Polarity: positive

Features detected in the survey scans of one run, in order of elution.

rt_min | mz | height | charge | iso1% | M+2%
4.95 | 209.081 | 4.8e1 | - | - | -
4.95 | 251.188 | 4.5e1 | - | - | -
4.96 | 1075.158 | 1.4e2 | - | - | -
4.96 | 698.190 | 1.3e2 | - | - | -
4.96 | 379.049 | 1.1e2 | - | - | -
4.96 | 339.075 | 1.1e2 | - | - | -
4.96 | 1074.151 | 9.0e1 | - | - | -
4.96 | 733.086 | 7.7e1 | - | - | -
4.96 | 649.137 | 7.2e1 | - | - | -
4.96 | 529.031 | 6.8e1 | - | - | -
4.96 | 229.978 | 6.4e1 | - | - | -
4.96 | 207.425 | 4.6e1 | - | - | -
4.96 | 732.083 | 4.4e1 | - | - | -
4.96 | 1129.077 | 3.8e1 | - | - | -
4.96 | 325.064 | 1.6e2 | - | - | -
4.96 | 365.050 | 1.3e2 | - | - | -
4.96 | 372.132 | 7.9e1 | - | - | -
4.97 | 394.003 | 1.1e2 | - | - | -
4.98 | 183.978 | 3.7e1 | - | - | -
5.00 | 182.986 | 4.2e1 | - | - | -
5.05 | 191.040 | 5.4e1 | - | - | -
5.07 | 182.196 | 1.1e2 | - | - | -
5.10 | 335.067 | 4.7e1 | - | - | -
5.11 | 559.206 | 5.6e1 | - | - | -
5.11 | 612.114 | 5.3e1 | 1 | 63 | -
5.11 | 111.988 | 3.9e1 | - | - | -
5.11 | 541.189 | 3.6e1 | - | - | -
5.12 | 647.135 | 6.0e1 | - | - | -
5.12 | 102.018 | 4.9e1 | - | - | -
5.12 | 191.148 | 3.7e1 | - | - | -
5.18 | 238.099 | 6.3e1 | - | - | -
5.19 | 384.155 | 1.3e2 | - | - | -
5.19 | 518.032 | 1.2e2 | - | - | -
5.19 | 520.032 | 6.3e1 | - | - | -
5.19 | 400.155 | 5.9e1 | - | - | -
5.19 | 124.116 | 5.8e1 | - | - | -
5.19 | 408.115 | 4.5e1 | - | - | -
5.19 | 204.095 | 4.4e1 | - | - | -
5.20 | 238.102 | 6.8e1 | - | - | -
5.21 | 188.116 | 5.5e1 | - | - | -
